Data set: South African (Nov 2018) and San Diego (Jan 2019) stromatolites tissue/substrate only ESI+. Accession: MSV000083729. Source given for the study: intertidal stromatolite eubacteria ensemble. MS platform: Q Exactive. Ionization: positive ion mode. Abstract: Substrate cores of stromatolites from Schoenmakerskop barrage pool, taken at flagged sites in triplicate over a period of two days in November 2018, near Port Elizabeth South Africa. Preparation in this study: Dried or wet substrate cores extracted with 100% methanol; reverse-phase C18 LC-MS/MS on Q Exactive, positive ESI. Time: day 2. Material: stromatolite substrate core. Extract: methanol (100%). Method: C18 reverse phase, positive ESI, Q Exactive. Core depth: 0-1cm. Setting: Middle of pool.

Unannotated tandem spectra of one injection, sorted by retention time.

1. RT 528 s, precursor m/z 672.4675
297.097:100 279.086:94 235.097:45 233.081:34 207.101:33 189.091:28 261.075:26 353.160:24 251.091:16 217.086:15 161.097:9 205.087:9 187.076:8 215.071:7

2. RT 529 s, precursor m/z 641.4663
280.154:100 234.149:55 115.087:28 262.144:27 207.138:20 365.316:9 216.138:6 176.143:5 383.328:5 322.164:5 189.128:4 298.166:4 235.134:4 366.301:4

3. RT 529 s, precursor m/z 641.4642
280.154:100 234.149:57 115.087:37 262.144:29 207.138:17 365.316:10 322.163:5 176.143:5 216.138:5 383.328:5 189.127:4 298.165:4 116.070:4 366.300:4

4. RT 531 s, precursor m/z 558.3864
239.092:100 197.081:92 179.070:70 225.076:67 446.251:46 257.102:37 207.065:32 151.075:27 161.059:24 369.227:12 267.086:10 133.064:9 135.080:8 189.054:8

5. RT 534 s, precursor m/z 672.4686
297.097:100 279.086:69 233.081:28 207.102:27 235.097:19 261.076:19 251.091:19 353.158:16 189.091:14 205.086:13 161.096:10 217.086:10 215.070:7 187.075:6

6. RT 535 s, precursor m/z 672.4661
297.097:100 279.086:71 233.081:30 207.102:25 353.158:20 251.091:18 261.076:18 189.092:15 235.096:13 217.086:11 187.075:10 205.086:10 161.096:8 215.070:6

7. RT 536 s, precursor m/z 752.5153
752.518:100 576.495:41 252.144:17 516.390:10 184.072:6 118.086:5 498.372:5 488.354:3 470.345:3 563.499:3 426.350:2 404.287:2 146.982:2 454.384:2

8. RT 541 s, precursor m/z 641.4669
280.154:100 298.165:72 115.087:35 234.149:26 216.138:23 262.144:22 235.133:21 244.133:16 410.290:13 253.143:11 217.123:9 365.317:8 340.176:7 477.319:7

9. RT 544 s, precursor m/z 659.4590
659.458:100 599.439:24 269.150:16 223.144:15 333.141:14 353.207:8 547.334:8 417.271:7 577.454:7 334.124:6 381.274:5 487.316:5 357.250:4 465.333:4

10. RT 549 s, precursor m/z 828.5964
741.527:100 347.220:32 828.599:15 146.982:8 645.483:7 459.272:6 113.060:5 86.097:4 769.503:4 184.073:4 319.225:3 320.250:3 85.028:3 587.428:3

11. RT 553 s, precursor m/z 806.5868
184.073:100 788.603:25 236.149:21 86.097:12 125.000:7 500.395:6 524.358:4 482.384:4 144.102:4 561.277:2 334.798:2 208.162:2 252.911:2

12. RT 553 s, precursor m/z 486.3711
195.065:100 167.070:51 374.230:38 123.080:28 149.060:15 227.092:15 185.081:11 93.070:11 262.105:9 121.065:8 213.076:5 139.075:5 95.085:4 181.085:3

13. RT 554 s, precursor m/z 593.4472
248.128:100 266.138:79 202.123:27 525.414:15 220.134:15 313.198:13 230.117:9 175.112:8 378.267:7 146.836:7 467.249:6 352.735:6 399.403:6 103.094:5

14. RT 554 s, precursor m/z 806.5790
184.073:100 86.097:13 236.149:12 788.602:12 125.000:6 524.357:4 646.756:2 315.803:2 488.136:2 144.102:2

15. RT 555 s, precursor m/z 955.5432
627.209:100 555.187:90 513.177:77 645.219:76 677.246:66 572.191:60 523.164:30 609.195:15 551.195:13 595.185:12 583.220:6 567.187:6 550.186:4 565.209:4

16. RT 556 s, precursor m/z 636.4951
335.197:100 317.186:66 205.170:40 271.181:18 289.191:13 189.115:9 85.029:8 244.170:5 353.205:4 123.104:4 223.180:4 495.442:3 147.116:3 190.123:2

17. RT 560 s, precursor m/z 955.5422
555.188:100 627.209:76 513.177:57 572.190:46 523.157:42 645.220:42 677.244:14 551.190:7 609.198:5 595.181:5 573.198:4 550.186:4 484.137:3 567.187:2

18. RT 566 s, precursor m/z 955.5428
645.218:100 627.207:99 513.177:91 555.188:87 572.190:77 677.245:47 523.152:31 609.200:13 551.195:11 595.183:9 521.179:7 567.191:7 821.627:6 513.058:6

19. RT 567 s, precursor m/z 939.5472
556.195:100 629.224:83 497.181:18 569.201:11 661.250:9 524.165:6 597.201:5 496.174:4 587.213:3 288.153:1 515.196:1 574.204:1 881.451:1 496.677:1

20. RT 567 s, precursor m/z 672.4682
297.097:100 279.086:63 353.160:50 207.102:48 235.096:42 233.080:34 189.091:25 217.086:21 261.076:20 409.221:20 237.075:17 275.127:14 251.092:13 161.096:12

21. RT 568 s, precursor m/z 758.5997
671.522:100 758.592:59 684.553:23 184.073:16 323.113:10 259.096:7 281.102:7 305.102:6 415.282:6 85.029:5 113.060:5 263.092:4 277.109:4 241.087:4

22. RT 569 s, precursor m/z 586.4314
189.091:100 235.097:79 295.118:75 207.102:50 249.112:41 281.102:40 193.049:36 211.060:34 161.096:32 267.123:28 191.107:23 217.086:22 239.129:17 263.092:16

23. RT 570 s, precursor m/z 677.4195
677.422:100 617.403:17 233.081:15 330.170:15 279.086:12 261.075:12 297.098:9 189.091:7 505.271:7 205.086:6 191.070:6 251.090:5 667.704:5 408.748:5

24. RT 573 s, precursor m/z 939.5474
556.195:100 629.224:67 497.182:16 569.203:7 524.164:3 661.248:2 597.201:2 587.213:2 496.175:2 574.207:2 557.200:1

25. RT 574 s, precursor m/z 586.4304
253.071:100 181.049:81 163.075:47 209.081:39 207.065:37 309.133:34 235.060:29 285.133:29 211.060:23 193.049:20 295.118:19 181.085:19 149.060:18 189.091:15

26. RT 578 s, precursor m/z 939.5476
556.195:100 629.224:74 497.182:15 569.203:6 661.249:4 524.166:3 496.173:2 597.200:2 587.209:2 557.203:1 574.205:1

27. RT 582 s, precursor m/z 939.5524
556.195:100 629.224:68 497.182:18 219.174:6 569.202:5 661.251:4 524.169:2 597.203:2 574.209:2 496.172:2 587.218:1 497.251:1

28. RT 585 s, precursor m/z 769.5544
334.165:100 352.175:94 288.159:50 408.238:47 306.170:37 101.071:29 260.164:28 270.148:26 242.154:25 316.154:24 243.138:14 261.148:12 298.143:10 215.143:6

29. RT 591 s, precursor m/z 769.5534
352.176:100 334.165:98 288.159:34 316.154:25 270.149:24 306.170:22 408.238:22 101.071:21 242.153:21 260.165:15 243.138:15 682.545:11 298.144:11 394.185:10

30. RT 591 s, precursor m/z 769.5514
352.175:100 334.165:91 288.159:45 270.148:30 316.155:26 242.153:24 101.071:20 682.549:18 260.165:17 408.238:14 306.170:14 243.138:11 394.184:10 274.144:8

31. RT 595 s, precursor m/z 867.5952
390.191:100 326.176:46 344.186:36 372.181:30 446.253:18 133.065:18 308.164:17 464.266:16 587.386:14 203.143:13 280.170:12 298.180:10 354.170:10 432.202:10

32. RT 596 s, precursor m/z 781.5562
346.165:100 364.176:86 318.170:45 300.159:45 420.238:40 282.150:27 254.154:27 272.165:19 328.155:17 273.148:12 310.144:8 226.160:7 217.086:5 374.159:4

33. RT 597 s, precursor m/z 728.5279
297.097:100 279.086:71 207.102:33 235.097:32 233.081:26 189.091:22 261.076:15 217.085:15 251.091:12 205.086:9 161.096:9 187.076:8 143.086:6 191.070:4

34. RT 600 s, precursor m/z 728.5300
297.097:100 279.086:87 233.081:29 235.096:29 207.101:21 261.076:19 189.091:15 251.092:15 205.086:13 161.096:10 217.086:9 187.075:9 121.065:6 215.070:5

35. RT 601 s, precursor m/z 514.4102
181.049:100 109.065:48 199.060:21 255.123:17 153.055:9 137.060:6 81.070:4 79.054:3 155.070:3 125.060:2 171.065:1 97.065:1

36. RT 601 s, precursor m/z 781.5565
346.165:100 364.175:72 300.159:43 282.148:24 318.170:24 254.153:21 420.239:19 328.155:19 272.163:12 255.138:10 310.144:7 301.143:5 273.148:5 227.143:5

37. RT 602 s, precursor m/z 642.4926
253.071:100 181.049:69 163.075:39 209.081:30 207.065:28 235.060:27 181.085:14 161.060:13 271.081:10 153.055:9 191.070:8 135.081:8 225.076:6 179.071:6

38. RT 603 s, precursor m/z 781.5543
346.165:100 364.175:62 300.159:41 282.149:23 328.156:21 254.154:20 318.171:13 272.165:13 310.144:11 255.138:10 420.238:8 406.186:6 284.164:5 402.227:5

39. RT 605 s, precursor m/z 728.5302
297.097:100 279.086:73 207.102:27 235.096:27 233.081:17 261.076:17 189.091:16 251.091:10 161.096:9 217.086:8 205.085:8 187.076:6 191.071:5 143.085:4

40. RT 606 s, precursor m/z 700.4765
700.476:100 640.454:13 528.327:11 256.132:10 320.149:7 274.144:6 228.138:5 416.204:4 292.156:3 216.100:3 445.257:3 302.139:3 265.107:3 173.059:3

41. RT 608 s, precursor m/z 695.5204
320.150:100 274.143:33 256.133:19 302.139:19 246.149:18 292.154:13 376.212:12 228.139:12 284.128:9 247.133:8 229.122:7 230.154:6 173.060:5 417.378:5

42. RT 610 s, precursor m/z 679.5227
391.259:100 279.134:65 521.395:29 409.268:26 297.143:20 251.139:18 679.520:18 335.270:13 233.128:12 437.337:10 205.134:9 363.265:8 595.469:8 465.334:6

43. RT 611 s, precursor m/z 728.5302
297.097:100 279.086:60 233.081:27 251.092:17 207.101:17 261.076:16 189.091:13 205.086:10 235.096:7 215.070:6 187.075:6 161.096:5 217.086:5 121.065:3

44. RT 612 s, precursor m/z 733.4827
733.485:100 673.465:28 449.214:11 561.340:11 621.360:4 396.131:4 110.965:4 456.774:4 149.943:4 373.757:4

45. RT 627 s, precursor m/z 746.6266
460.400:100 746.629:93 659.524:20 144.102:6 460.334:5 162.112:5 383.653:4 156.040:4 506.814:4 201.142:4 351.436:4 305.882:4 273.697:3

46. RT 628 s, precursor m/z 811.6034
362.160:100 380.170:99 316.154:43 436.231:39 270.148:31 298.143:26 334.164:22 288.159:22 272.165:21 290.175:21 244.170:19 344.149:19 242.154:15 101.071:15

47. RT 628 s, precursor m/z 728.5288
279.086:100 235.096:80 297.097:48 353.160:41 207.101:31 189.091:13 205.086:13 409.224:12 233.080:11 251.092:9 161.096:7 261.075:6 237.076:5 217.086:5

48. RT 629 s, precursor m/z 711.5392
711.536:100 278.138:23 250.143:10 322.128:9 429.285:9 378.189:7 232.134:6 276.124:6 304.119:6 334.203:5 235.096:4 279.086:4 317.880:3 554.958:3

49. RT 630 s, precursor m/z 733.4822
733.485:100 297.097:13 279.086:12 235.096:11 673.463:11 207.101:9 561.338:7 189.091:7 621.358:5 449.214:5 233.080:5 217.085:5 261.075:4 617.402:4

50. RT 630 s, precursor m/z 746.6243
746.629:100 460.399:92 659.521:40 312.261:10 672.555:8 313.266:6 162.112:6 311.258:5 144.103:4 246.227:4 81.070:4 235.799:4 454.911:3 532.512:3

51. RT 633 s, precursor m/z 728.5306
297.097:100 279.086:88 233.081:48 280.090:44 298.100:43 261.076:33 353.160:28 354.164:27 251.091:26 262.078:22 207.102:21 235.097:19 189.091:19 234.084:15

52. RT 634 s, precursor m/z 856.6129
351.107:100 287.091:31 333.097:31 305.102:30 259.097:24 261.112:18 243.102:13 407.168:12 215.107:10 307.119:10 241.085:9 425.180:9 269.081:8 289.107:8

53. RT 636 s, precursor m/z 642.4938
253.071:100 181.049:98 229.071:70 163.076:59 209.081:40 207.065:35 211.060:33 149.060:32 235.060:31 309.133:29 193.049:21 181.085:18 161.059:14 165.055:13

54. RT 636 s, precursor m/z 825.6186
334.165:100 288.159:32 352.175:28 306.171:25 260.164:23 316.155:9 270.149:8 464.299:7 334.205:5 242.154:4 261.149:4 179.070:4 698.178:3 287.793:3

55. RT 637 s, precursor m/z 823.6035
374.159:100 392.170:55 448.232:44 328.154:37 302.174:31 332.149:28 330.169:25 284.164:24 282.149:24 350.161:20 256.169:20 300.160:20 310.144:16 346.165:15

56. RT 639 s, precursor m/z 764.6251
323.294:100 117.091:17 764.636:16 175.133:7 95.085:5 83.086:5 97.101:4 121.101:3 135.117:3 81.070:3 109.101:3 233.174:2 149.132:2 500.392:2

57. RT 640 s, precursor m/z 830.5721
830.573:100 770.553:16 270.149:14 288.160:14 334.166:13 242.154:12 658.423:11 486.280:8 260.162:7 585.261:6 113.151:6 498.328:6 124.990:5 205.183:5

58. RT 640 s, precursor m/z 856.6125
351.108:100 305.102:34 333.097:33 259.097:23 287.092:21 261.112:15 407.171:11 289.107:11 269.081:10 315.086:10 215.106:10 243.101:9 245.080:9 425.178:8

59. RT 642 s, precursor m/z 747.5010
747.502:100 251.091:62 205.086:32 269.102:17 687.480:11 233.081:11 575.354:9 461.406:9 223.097:8 187.075:7 463.232:6 161.096:6 177.091:5 189.091:5

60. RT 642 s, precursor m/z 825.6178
334.165:100 352.176:88 288.159:33 242.154:25 270.149:22 316.155:20 243.138:16 306.170:16 101.071:14 260.164:10 464.300:9 394.185:7 289.144:6 358.197:5

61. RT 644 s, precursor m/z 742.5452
269.102:100 251.091:18 233.081:16 205.086:14 187.075:9 223.097:5 215.070:5 189.091:4 159.080:4 177.091:3 161.096:3 131.085:2 381.227:2 311.113:2

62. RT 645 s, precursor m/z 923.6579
390.191:100 344.186:38 372.180:29 326.176:27 408.201:14 308.164:11 298.180:10 299.164:6 432.203:6 280.169:6 336.161:6 354.169:6 520.322:5 345.171:5

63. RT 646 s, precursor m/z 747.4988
747.503:100 251.091:54 269.103:27 187.076:17 205.086:13 687.481:13 233.081:8 189.090:7 461.408:7 159.081:6 80.030:5

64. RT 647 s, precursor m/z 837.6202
346.165:100 364.175:96 300.160:33 318.169:33 254.154:25 282.148:22 328.154:19 272.165:16 273.148:8 171.080:6 310.144:5 255.139:4 284.165:4 775.699:4

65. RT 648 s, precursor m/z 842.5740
842.574:100 300.159:23 346.164:23 282.149:20 328.155:15 782.550:15 254.154:14 498.282:10 318.171:9 610.411:9 272.166:8 309.133:8 263.126:6 392.757:5

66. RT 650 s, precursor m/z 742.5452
251.091:100 269.102:28 205.086:24 233.081:19 311.112:8 223.096:7 189.091:6 381.227:5 161.096:5 107.085:4 159.080:4 151.075:3 177.091:3 279.086:3

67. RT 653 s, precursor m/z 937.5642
617.260:100 529.245:14 895.558:12 585.231:11 557.241:6 589.269:6 297.159:6 501.248:4 298.168:4 111.118:3 791.502:3 609.075:3 378.391:3

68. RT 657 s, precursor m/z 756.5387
756.536:100 696.516:11 584.389:10 472.270:9 246.149:9 256.134:7 320.151:7 325.127:7 279.088:7 274.143:6 644.409:5 228.139:5 360.143:4 501.316:4

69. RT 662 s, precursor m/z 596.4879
181.049:100 199.060:42 109.065:38 153.055:9 137.060:5 81.070:4 79.054:3 155.070:2 246.856:2 87.998:2 451.205:2 196.018:2

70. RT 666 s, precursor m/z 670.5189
221.081:100 267.086:99 177.091:62 281.102:56 175.076:42 193.086:42 446.383:36 203.070:34 249.076:29 239.092:25 235.097:24 181.050:17 299.112:14 147.080:14

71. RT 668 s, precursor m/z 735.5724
391.259:100 279.134:61 409.270:39 380.317:28 521.393:24 297.145:16 251.140:12 651.533:11 116.070:9 233.128:8 335.268:7 205.134:6 493.398:5 363.264:5

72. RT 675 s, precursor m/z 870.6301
323.113:100 305.102:39 259.097:32 277.107:19 287.091:15 231.102:14 379.176:10 397.185:8 241.085:8 213.091:7 261.112:5 509.307:4 295.118:4 365.122:3

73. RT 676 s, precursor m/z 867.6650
362.159:100 380.170:90 316.154:36 334.165:22 288.160:21 270.148:20 298.143:19 436.231:18 272.164:18 344.150:15 290.175:14 244.170:13 242.154:11 243.138:8

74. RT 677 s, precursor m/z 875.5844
875.583:100 259.098:29 323.112:27 287.091:25 277.107:23 305.102:18 241.086:16 213.091:12 815.570:12 231.101:9 269.082:7 357.843:7 127.875:6 563.561:6

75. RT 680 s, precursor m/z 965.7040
418.186:100 400.173:23 372.180:21 354.172:20 326.176:18 308.164:16 336.158:13 474.250:11 382.164:10 344.184:7 390.189:6 492.259:6 280.170:6 338.176:5

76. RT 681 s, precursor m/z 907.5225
569.203:100 553.219:77 629.221:59 628.216:26 496.171:17 597.196:15 541.206:15 495.166:7 545.296:7 441.191:7 150.920:6

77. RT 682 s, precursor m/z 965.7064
418.186:100 354.170:27 400.176:24 326.176:23 372.181:19 474.249:14 308.166:13 382.165:12 336.159:11 492.259:9 298.181:6 280.173:6 344.188:6 436.197:5

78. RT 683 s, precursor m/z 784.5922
279.086:100 235.097:88 297.097:81 353.160:39 207.101:36 189.091:22 205.086:15 233.081:11 161.096:9 217.086:9 261.075:8 251.092:7 187.075:5 177.091:4

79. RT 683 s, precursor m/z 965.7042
418.186:100 400.177:29 354.170:28 372.179:25 308.164:20 326.175:20 336.160:15 382.166:12 436.198:10 492.260:10 474.248:9 280.169:7 344.186:6 390.194:6

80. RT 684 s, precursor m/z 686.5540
241.070:100 169.049:45 195.065:35 197.080:28 151.075:28 297.133:27 223.060:19 444.321:16 169.086:12 315.144:11 179.070:11 167.070:10 141.055:10 123.080:6

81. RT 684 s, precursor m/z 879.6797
227.201:100 309.279:71 374.160:48 228.203:41 310.282:41 392.172:37 328.154:33 448.232:22 282.149:20 302.176:18 284.165:18 256.170:14 330.167:9 879.687:9

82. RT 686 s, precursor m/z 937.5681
492.213:100 404.197:91 627.245:75 659.271:63 523.234:35 599.249:34 253.134:28 432.190:18 400.166:16 525.213:10 507.206:9 460.188:8 609.232:7 539.229:6

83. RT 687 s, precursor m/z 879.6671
374.160:100 392.170:58 328.155:33 448.234:32 302.174:31 282.149:23 284.164:18 300.160:17 330.171:14 310.144:12 356.149:11 346.164:11 254.153:11 256.170:10

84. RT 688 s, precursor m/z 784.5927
297.097:100 279.086:57 207.102:33 353.159:28 235.097:26 189.091:24 233.081:18 261.075:16 217.086:14 251.091:10 161.096:10 187.075:7 205.085:7 215.070:6

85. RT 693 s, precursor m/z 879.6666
374.160:100 392.171:62 302.174:27 256.170:26 330.170:26 448.233:21 328.154:20 284.164:16 145.065:15 300.160:14 282.149:14 310.143:11 346.165:10 254.153:9

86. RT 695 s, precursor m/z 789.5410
789.544:100 279.086:61 297.096:38 233.081:26 261.076:22 251.091:16 702.565:15 205.086:9 779.990:8 415.734:7 729.525:7 189.091:6 628.316:6 235.096:6

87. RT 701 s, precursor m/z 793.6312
348.144:100 181.049:95 258.149:81 256.133:37 302.138:30 404.208:21 330.133:20 304.154:18 168.102:12 150.092:12 175.076:12 230.155:10 320.152:9 153.055:8

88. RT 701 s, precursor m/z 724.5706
253.071:100 181.049:56 163.075:38 207.065:27 209.080:25 235.060:24 309.132:22 153.055:13 181.086:11 161.059:10 327.145:10 191.070:9 135.080:8 271.082:7

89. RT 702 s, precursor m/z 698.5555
253.071:100 181.049:75 163.075:40 209.081:35 207.065:26 235.060:23 309.133:16 181.085:13 153.055:12 161.060:10 327.144:9 191.070:8 135.081:8 271.081:7

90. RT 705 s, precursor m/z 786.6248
699.554:100 786.620:59 124.087:44 712.582:19 417.299:12 113.060:7 85.029:3 727.549:3 419.311:3 395.316:3 430.330:3 683.572:3 142.123:3 91.871:2

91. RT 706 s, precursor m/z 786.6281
699.553:100 124.087:86 786.621:68 712.582:22 417.297:11 113.060:8 85.028:5 395.315:5 419.313:3 334.852:2 156.840:2 92.863:2 277.026:2 263.222:2
